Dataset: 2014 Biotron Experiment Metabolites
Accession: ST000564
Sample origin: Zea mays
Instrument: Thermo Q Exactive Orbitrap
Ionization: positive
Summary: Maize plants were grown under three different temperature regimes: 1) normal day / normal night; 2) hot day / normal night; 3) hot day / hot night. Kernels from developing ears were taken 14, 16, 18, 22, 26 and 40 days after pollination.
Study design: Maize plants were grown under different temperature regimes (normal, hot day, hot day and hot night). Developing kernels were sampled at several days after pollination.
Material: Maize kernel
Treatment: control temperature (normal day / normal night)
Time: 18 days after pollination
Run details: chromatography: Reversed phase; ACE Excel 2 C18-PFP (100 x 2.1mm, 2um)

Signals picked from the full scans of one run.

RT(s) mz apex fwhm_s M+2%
87 200.9724 5.1e5 61 -
87 172.9773 4.5e5 9 -
87 158.9770 3.7e5 9 -
87 177.9562 3.5e5 9 -
87 155.9745 2.2e5 7 -
87 162.9916 1.9e5 7 -
87 164.0299 1.5e5 6 -
87 167.9717 1.3e5 7 -
87 173.9850 1.1e5 7 -
87 140.0021 9.7e4 7 -
87 139.0185 8.6e4 10 -
87 172.0188 9.4e4 7 -
89 127.0754 1.3e5 1 -
90 113.0352 6.5e5 9 -
90 124.0397 5.5e5 8 -
90 104.0534 1.1e6 7 -
90 172.0404 3.5e5 7 -
90 234.0107 9.3e4 6 -
90 151.0581 1.4e5 6 -
90 194.0223 1.1e5 6 -
90 351.0693 8.3e4 15 -
92 81.5213 2.0e5 25 -
92 127.0755 1.1e5 4 -
93 129.0550 2.6e5 57 -
93 255.0978 1.5e5 9 -
93 157.9931 1.3e5 68 -
95 127.0755 1.0e5 2 -
97 190.0129 2.1e5 8 -
97 158.0440 1.4e5 9 -
97 127.0755 1.0e5 1 -
97 265.1117 1.3e5 16 -
97 174.0390 9.4e5 7 -
98 162.0077 4.4e5 72 -
98 150.0776 3.3e5 9 -
98 206.0661 1.9e5 9 -
98 196.5472 1.6e5 14 -
98 263.0874 1.0e5 10 -
98 307.0835 9.4e4 9 -
98 129.0526 9.2e4 9 -
98 137.0595 1.2e5 9 -
98 330.1397 1.2e5 14 -
98 182.5282 3.0e5 9 -
98 251.0700 1.6e5 8 -
98 127.0756 1.1e5 1 -
99 100.0335 1.7e5 32 -
99 176.0340 9.3e4 13 -
99 185.0389 1.2e5 13 -
99 99.0559 4.7e5 313 -
100 335.0955 6.1e5 8 -
100 330.0733 5.7e5 9 -
100 162.0762 3.7e5 9 -
100 346.0380 1.5e5 9 -
100 127.0756 1.1e5 2 -
100 111.0398 9.0e4 27 -
101 179.0489 1.2e5 10 -
101 184.0581 9.7e4 9 -
101 352.0554 9.8e4 9 -
102 173.5230 3.3e5 10 -
102 146.0928 1.3e5 8 -
102 127.0756 1.1e5 3 -
106 123.0559 3.1e5 9 -
106 223.0310 2.6e5 14 -
106 100.0334 1.5e5 1 -
106 177.9800 1.4e5 76 -
106 127.0756 1.1e5 2 -
106 349.0740 4.3e5 14 -
106 211.5232 1.5e5 15 -
107 214.0256 5.4e5 9 -
107 81.5213 2.1e5 4 -
107 202.5176 9.8e4 10 -
107 370.0527 2.2e5 14 -
109 127.0756 1.1e5 3 -
110 148.0187 1.1e5 129 -
110 81.5213 1.9e5 10 -
110 100.0334 1.5e5 5 -
111 112.0398 9.8e4 138 -
111 156.0424 3.9e5 64 -
112 112.0510 9.6e4 8 -
112 127.0756 1.1e5 48 -
112 138.0554 9.2e4 12 -
112 123.0144 8.5e4 46 -
113 256.9084 1.5e5 52 -
113 120.0241 2.3e5 42 -
113 88.5256 1.4e5 114 -
114 123.0264 8.7e4 7 -
115 134.5343 1.5e5 8 -
115 220.9347 8.3e4 38 -
117 152.0321 3.0e5 8 -
118 153.0636 2.0e5 12 -
118 290.1350 1.5e5 9 -
119 169.0359 8.0e5 8 -
119 138.0553 1.1e5 9 -
120 122.5106 2.7e5 9 -
120 131.0817 1.2e5 11 -
120 216.0195 3.4e5 8 -
120 291.9510 1.3e5 9 -
121 136.5078 3.4e5 9 -
121 292.9589 1.8e5 8 -
121 143.0103 1.4e5 7 -
121 230.9815 8.8e4 8 -
122 175.0241 9.7e5 8 -
122 212.0077 7.7e5 6 -
122 193.0346 6.5e5 8 -
122 276.9870 6.0e5 9 -
122 157.0135 5.6e5 8 -
122 236.9986 4.3e5 9 -
122 139.0029 3.3e5 8 -
122 248.9916 2.8e5 9 -
122 146.0148 2.4e5 9 -
122 287.9804 2.4e5 8 -
122 255.0090 2.0e5 8 -
122 242.9825 2.0e5 9 -
122 290.9831 1.4e5 9 -
122 217.0204 8.1e4 7 -
122 154.5182 1.3e6 7 -
122 264.9642 1.6e5 9 -
122 131.5156 1.2e5 6 -
122 166.0264 1.1e5 6 -
122 173.9883 9.8e4 7 -
122 272.0081 8.9e4 9 -
122 155.0199 1.2e5 6 -
122 111.0082 8.8e4 7 -
122 262.9981 8.2e4 9 -
123 157.0209 6.4e5 9 -
123 219.9667 1.5e5 8 -
123 134.0052 1.2e5 9 -
123 187.4892 9.3e4 9 -
123 148.0324 9.3e4 8 -
123 126.0553 1.2e5 21 -
124 132.0659 9.5e4 11 -
124 81.5212 1.9e5 4 -
127 364.0649 2.1e5 15 -
128 139.0504 5.1e5 7 -
130 81.5212 1.8e5 3 -
130 79.5203 1.4e5 51 -
131 137.0461 1.7e5 8 -
131 159.0280 1.7e5 7 -
132 122.0198 6.2e5 72 -
132 81.5212 2.2e5 4 -
133 97.0083 1.5e5 67 -
134 152.9474 1.5e5 61 -
135 70.0134 3.7e5 66 -
135 81.5212 2.3e5 1 -
136 100.9996 4.6e5 68 -
136 170.9580 1.0e5 62 -
136 120.0240 2.1e5 24 -
137 228.9138 8.3e4 54 -
138 81.5212 1.8e5 2 -
138 140.9619 9.2e4 290 -
139 157.0471 9.1e4 8 -
139 86.0972 1.3e6 8 -
139 176.0378 1.2e5 9 -
140 116.5288 9.3e4 5 -
140 81.5213 2.0e5 11 -
142 154.0840 1.5e5 10 -
142 175.0077 1.2e5 7 -
142 171.0629 1.9e5 5 -
143 147.5146 1.1e5 7 -
143 126.0553 1.0e5 13 -
143 109.0149 9.7e4 10 -
144 203.9900 9.5e4 8 -
144 187.0089 9.0e4 9 -
144 179.0132 8.8e4 9 -
144 198.9721 6.8e5 8 -
144 193.0023 6.8e5 8 -
144 365.1060 4.6e5 11 -
144 290.9798 3.3e5 6 -
144 307.9825 2.8e5 6 -
144 207.0084 2.2e5 9 -
144 393.0338 1.5e5 5 -
144 239.9981 1.2e5 8 -
144 272.9681 1.2e5 7 -
144 254.9579 1.1e5 10 -
144 231.9907 1.1e5 7 -
144 215.9806 1.1e5 8 -
144 106.0106 1.1e5 9 -
144 303.0067 8.1e4 6 -
144 119.0343 1.2e6 7 -
144 141.0161 1.2e6 7 -
144 120.0212 1.1e6 10 -
144 129.0262 9.9e5 9 -
144 220.9970 9.7e5 7 -
144 218.9586 9.4e5 9 -
144 235.9614 5.7e5 9 -
144 216.9825 5.4e5 8 -
144 298.9874 4.1e5 5 7
144 281.0251 3.9e5 6 -
144 207.9666 2.9e5 9 -
144 216.0181 2.0e5 8 -
144 226.9667 1.9e5 8 -
144 118.0201 1.8e5 8 -
144 73.0293 1.4e5 6 -
144 296.9899 1.1e5 6 -
145 138.0077 5.4e5 8 -
145 279.0295 9.3e4 5 -
145 181.0090 1.4e6 9 22
145 162.9980 1.0e6 9 -
145 156.9809 3.5e5 9 -
145 209.0038 2.1e5 8 -
145 244.0131 1.0e5 8 -
